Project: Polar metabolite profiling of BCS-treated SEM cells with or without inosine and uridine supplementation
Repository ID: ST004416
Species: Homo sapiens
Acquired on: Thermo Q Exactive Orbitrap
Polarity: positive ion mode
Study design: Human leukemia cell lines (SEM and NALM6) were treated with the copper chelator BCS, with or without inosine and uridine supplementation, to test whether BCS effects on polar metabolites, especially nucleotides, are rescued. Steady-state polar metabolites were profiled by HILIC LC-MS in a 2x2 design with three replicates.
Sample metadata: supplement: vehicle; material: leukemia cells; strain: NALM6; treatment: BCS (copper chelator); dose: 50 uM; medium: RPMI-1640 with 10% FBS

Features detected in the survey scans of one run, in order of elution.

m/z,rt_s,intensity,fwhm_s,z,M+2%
712.077,846,1.1e5,12,-,-
175.141,846,9.3e4,14,-,-
618.323,846,8.8e4,17,-,-
175.098,846,7.3e4,14,-,-
614.483,846,5.4e4,67,-,-
175.134,847,1.2e5,32,-,-
137.046,847,6.0e4,23,-,-
440.943,847,5.7e4,13,-,-
240.152,847,5.6e4,8,-,-
175.057,849,4.8e5,20,-,-
175.179,849,3.1e5,26,-,-
618.073,849,1.4e5,21,-,-
714.810,849,9.0e4,13,-,-
185.059,849,6.7e4,27,-,-
767.007,849,5.3e4,19,-,-
435.219,850,7.3e4,24,-,-
400.305,850,5.6e4,160,-,-
180.065,850,5.5e4,15,-,-
680.479,850,5.3e4,13,-,-
993.907,851,9.0e4,20,-,-
252.163,851,8.6e4,30,-,-
175.095,852,1.1e5,18,-,-
766.699,852,7.6e4,20,-,-
175.112,853,8.8e5,21,-,-
185.120,853,8.9e4,17,-,-
993.304,855,9.1e4,38,-,-
322.295,856,5.4e4,91,-,-
175.113,857,6.1e5,13,-,-
175.183,857,1.6e5,8,-,-
722.508,857,7.2e4,33,-,-
712.075,859,9.3e4,12,-,-
711.935,863,7.2e4,26,-,-
827.754,863,6.4e4,11,-,-
288.195,863,5.6e4,153,-,-
709.647,864,1.6e5,83,-,-
189.135,866,5.1e5,30,1,-
175.059,868,1.6e5,16,-,-
712.147,868,7.0e4,14,-,-
526.104,869,9.0e4,39,-,-
391.960,876,5.3e4,18,-,-
119.085,881,2.1e5,105,-,-
618.197,883,7.1e4,41,-,-
164.091,883,5.3e4,114,-,-
383.217,883,5.2e4,32,-,-
714.726,886,1.2e5,14,-,-
706.368,887,5.8e4,11,-,-
714.642,887,5.7e4,25,-,-
329.145,889,1.2e5,123,-,-
665.464,890,5.4e4,17,-,-
752.513,895,5.5e4,38,-,-
710.363,896,1.9e5,38,-,-
710.649,898,7.7e4,19,-,-
118.090,898,5.3e4,13,-,-
712.077,899,1.0e5,25,-,-
617.822,899,6.7e4,38,-,-
993.506,900,9.4e4,35,-,-
152.057,900,5.9e4,157,-,-
258.110,901,5.6e4,132,-,-
430.000,906,4.4e5,18,1,9
166.071,906,5.8e4,141,-,-
554.905,906,5.2e4,19,-,-
434.956,907,1.9e5,18,1,-
450.930,907,1.7e5,16,-,-
456.937,907,1.2e5,19,-,-
993.906,910,5.6e4,49,-,-
712.505,910,5.3e4,6,-,-
712.361,911,5.8e4,10,-,-
283.078,914,6.7e4,165,-,-
828.756,914,5.4e4,41,-,-
233.077,919,6.5e4,124,-,-
706.224,919,5.7e4,17,-,-
827.754,922,7.8e4,25,-,-
993.706,923,7.1e4,35,-,-
134.056,924,1.5e5,47,-,-
712.219,924,7.2e4,11,-,-
192.050,924,6.7e4,168,-,-
147.076,926,1.7e5,135,-,-
993.305,926,5.6e4,46,-,-
116.045,928,1.6e5,51,-,-
133.097,929,7.1e4,173,-,-
617.822,930,5.9e4,12,-,-
621.818,931,7.1e4,74,-,-
618.198,934,7.9e4,34,-,-
798.997,938,1.4e5,29,-,-
232.093,940,8.8e4,124,-,-
120.065,941,3.5e5,147,-,-
714.642,942,6.2e4,13,-,-
800.000,942,5.4e4,34,1,-
119.082,945,6.0e4,78,-,-
706.225,951,5.2e4,31,-,-
223.130,959,6.9e4,69,-,-
617.822,964,5.8e4,59,-,-
176.103,969,2.9e5,43,-,-
224.979,970,8.2e4,158,-,-
827.755,971,6.2e4,47,-,-
712.076,971,6.0e4,40,-,-
712.362,972,5.9e4,13,-,-
180.894,975,6.4e4,185,-,-
621.067,980,7.6e4,28,-,-
375.937,980,7.6e4,87,-,-
